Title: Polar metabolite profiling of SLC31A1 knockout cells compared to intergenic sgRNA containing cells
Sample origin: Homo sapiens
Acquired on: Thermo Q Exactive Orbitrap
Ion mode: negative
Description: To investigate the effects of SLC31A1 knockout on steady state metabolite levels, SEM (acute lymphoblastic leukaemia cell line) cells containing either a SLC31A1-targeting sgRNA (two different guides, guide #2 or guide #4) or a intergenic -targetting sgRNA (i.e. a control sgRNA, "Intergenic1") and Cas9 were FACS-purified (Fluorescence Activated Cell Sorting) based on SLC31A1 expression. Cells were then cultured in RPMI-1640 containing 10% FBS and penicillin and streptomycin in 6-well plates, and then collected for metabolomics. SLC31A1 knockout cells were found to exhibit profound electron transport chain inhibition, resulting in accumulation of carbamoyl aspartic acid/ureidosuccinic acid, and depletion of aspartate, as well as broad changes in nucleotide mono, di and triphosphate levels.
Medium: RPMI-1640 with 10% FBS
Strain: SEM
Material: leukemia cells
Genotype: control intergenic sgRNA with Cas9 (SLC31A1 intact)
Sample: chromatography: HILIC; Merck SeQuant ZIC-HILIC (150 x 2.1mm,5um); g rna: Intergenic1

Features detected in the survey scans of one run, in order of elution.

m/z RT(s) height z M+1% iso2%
191.037 541 5.9e5 - - -
396.024 541 4.3e5 - - -
92.047 541 4.1e5 - - -
367.069 541 3.0e5 - - -
304.061 541 2.3e5 - - -
361.056 541 2.0e5 - - -
333.077 541 1.6e5 - - -
94.982 541 1.5e5 - - -
138.014 541 1.3e5 - - -
139.985 542 6.6e5 - - -
541.099 542 4.4e5 - - -
369.045 542 3.7e5 - - -
255.992 542 3.2e5 - - -
165.056 542 3.0e5 - - -
338.903 542 3.0e5 - - -
125.899 542 1.4e5 - - -
190.040 542 1.4e5 - - -
265.037 542 9.2e4 - - -
197.977 544 4.4e5 - - -
422.040 544 3.3e5 - - -
166.998 544 1.6e5 - - -
273.092 544 1.6e5 - - -
293.068 544 1.3e5 - - -
412.099 544 1.3e5 - - -
291.083 544 1.3e5 - - -
258.985 544 1.2e5 - - -
108.004 545 3.0e5 - - -
249.025 545 2.9e5 - - -
193.035 545 2.7e5 - - -
439.090 545 2.3e5 - - -
136.892 545 2.0e5 - - -
227.020 545 1.8e5 - - -
351.055 545 1.6e5 - - -
427.940 545 1.2e5 - - -
306.995 545 1.2e5 - - -
268.018 546 3.7e5 - - -
212.002 546 2.6e5 - - -
163.113 546 2.4e5 - - -
184.955 546 1.9e5 - - -
225.007 546 9.5e4 - - -
269.014 547 1.5e6 - - -
394.992 547 2.8e5 - - -
221.030 547 2.2e5 - - -
467.085 547 2.0e5 - - -
443.047 547 2.0e5 - - -
397.079 547 1.5e5 - - -
541.082 547 1.4e5 - - -
791.945 547 1.3e5 - - -
205.020 547 1.0e5 - - -
137.104 547 1.0e5 - - -
115.004 548 1.1e6 - - -
272.089 548 1.1e6 - - -
381.085 548 1.0e6 1 15 -
279.036 548 2.7e5 - - -
351.093 548 2.2e5 - - -
663.152 548 1.3e5 - - -
373.099 548 1.3e5 - - -
161.046 548 1.2e5 - - -
230.980 548 9.4e4 - - -
265.056 549 7.6e5 1 13 -
337.095 549 2.4e5 - - -
380.089 549 2.3e5 - - -
163.061 549 2.0e5 - - -
792.940 549 1.2e5 - - -
395.063 549 1.1e5 - - -
339.006 549 1.1e5 - - -
333.046 550 3.5e5 1 34 -
386.016 550 1.5e5 - - -
625.952 550 1.4e5 - - -
229.047 550 1.2e5 - - -
114.056 550 1.1e5 - - -
125.900 550 1.1e5 - - -
421.062 550 1.1e5 - - -
586.993 550 1.0e5 - - -
335.062 552 8.6e5 - - -
168.043 552 4.5e5 - - -
346.056 552 4.2e5 - - -
394.938 552 2.3e5 - - -
365.002 552 1.9e5 - - -
335.079 552 1.5e5 - - -
377.053 552 1.1e5 - - -
307.048 553 1.4e6 1 12 -
166.054 553 7.3e5 - - -
333.068 553 3.9e5 - - -
313.056 553 2.5e5 - - -
161.024 553 1.5e5 - - -
127.040 553 1.3e5 - - -
379.069 553 1.1e5 - - -
168.030 553 1.1e5 - - -
416.983 553 1.0e5 - - -
223.025 553 9.8e4 - - -
71.014 554 1.1e6 - - -
332.076 554 1.0e6 - - -
321.081 554 3.2e5 - - -
358.024 554 2.9e5 - - -
433.079 554 2.4e5 - - -
394.986 554 2.4e5 - - -
395.083 554 2.0e5 - - -
197.970 554 1.2e5 - - -
239.004 554 8.8e4 - - -
425.094 555 1.6e5 - - -
198.005 555 1.0e5 - - -
416.947 555 9.1e4 - - -
259.046 556 1.2e6 1 15 -
333.091 556 2.0e5 - - -
264.072 556 9.8e4 - - -
662.104 557 1.3e6 1 25 6
325.058 557 4.9e5 1 13 -
345.995 557 3.5e5 - - -
424.969 557 2.4e5 - - -
165.048 557 2.0e5 - - -
130.999 557 2.0e5 - - -
171.041 557 1.9e5 - - -
346.992 559 1.3e6 1 15 -
540.053 559 7.7e5 1 17 -
313.113 559 4.4e5 - - -
223.046 559 3.3e5 - - -
294.055 559 2.4e5 - - -
241.035 559 1.7e5 - - -
242.067 559 1.6e5 - - -
146.059 559 1.4e5 - - -
87.045 559 1.2e5 - - -
451.073 559 1.2e5 - - -
232.046 559 9.8e4 - - -
127.051 560 1.4e6 1 6 9
261.061 560 9.6e5 1 14 -
165.020 560 6.8e5 1 10 -
306.051 560 3.7e5 - - -
292.058 560 3.1e5 - - -
475.002 560 2.0e5 - - -
478.068 560 1.7e5 - - -
397.025 560 1.5e5 - - -
427.958 560 1.4e5 - - -
125.036 560 1.1e5 - - -
119.035 561 7.3e5 - - -
171.030 561 3.9e5 - - -
153.019 561 3.4e5 - - -
198.060 561 3.3e5 - - -
343.067 561 2.6e5 - - -
125.006 561 1.9e5 - - -
109.041 561 1.7e5 - - -
787.121 561 1.5e5 - - -
335.095 561 1.5e5 - - -
199.036 561 1.3e5 - - -
121.041 561 1.1e5 - - -
215.056 561 1.1e5 - - -
197.957 561 9.3e4 - - -
319.027 561 8.8e4 - - -
133.014 562 1.4e6 - - -
218.067 562 9.6e5 1 10 -
129.039 562 2.6e5 - - -
317.052 562 2.6e5 - - -
123.009 562 2.6e5 - - -
372.971 562 1.8e5 - - -
173.046 562 1.6e5 - - -
271.046 562 1.4e5 - - -
350.975 562 1.3e5 - - -
151.040 562 1.0e5 - - -
151.981 562 1.0e5 - - -
333.037 562 9.5e4 - - -
339.036 562 9.0e4 - - -
76.970 563 1.4e6 - - -
349.078 563 8.9e5 1 17 -
456.086 563 7.7e5 1 20 9
95.980 563 7.1e5 - - -
215.020 563 5.9e5 1 12 -
219.051 563 4.3e5 - - -
189.040 563 3.2e5 - - -
141.019 563 3.1e5 - - -
157.014 563 2.7e5 - - -
103.999 563 2.2e5 - - -
341.052 563 1.9e5 - - -
309.083 563 1.8e5 - - -
400.034 563 1.4e5 - - -
391.069 563 1.3e5 - - -
277.037 563 1.2e5 - - -
519.979 563 1.2e5 - - -
393.067 563 1.0e5 - - -
294.993 563 9.6e4 - - -
174.955 563 8.8e4 - - -
345.083 564 2.6e5 - - -
341.109 564 1.9e5 - - -
249.022 564 1.9e5 - - -
297.973 564 1.6e5 - - -
312.037 564 1.4e5 - - -
459.089 564 1.2e5 - - -
401.946 564 1.2e5 - - -
363.038 564 1.2e5 - - -
345.046 564 9.3e4 - - -
289.056 565 9.2e5 1 12 -
271.004 565 7.7e5 - - -
164.028 565 3.4e5 - - -
125.007 565 2.3e5 - - -
153.945 565 1.3e5 - - -
375.950 565 1.3e5 - - -
94.977 565 1.1e5 - - -
79.957 565 1.0e5 - - -
603.083 565 9.1e4 - - -
197.977 567 6.6e5 - - -
96.977 567 5.0e5 - - -
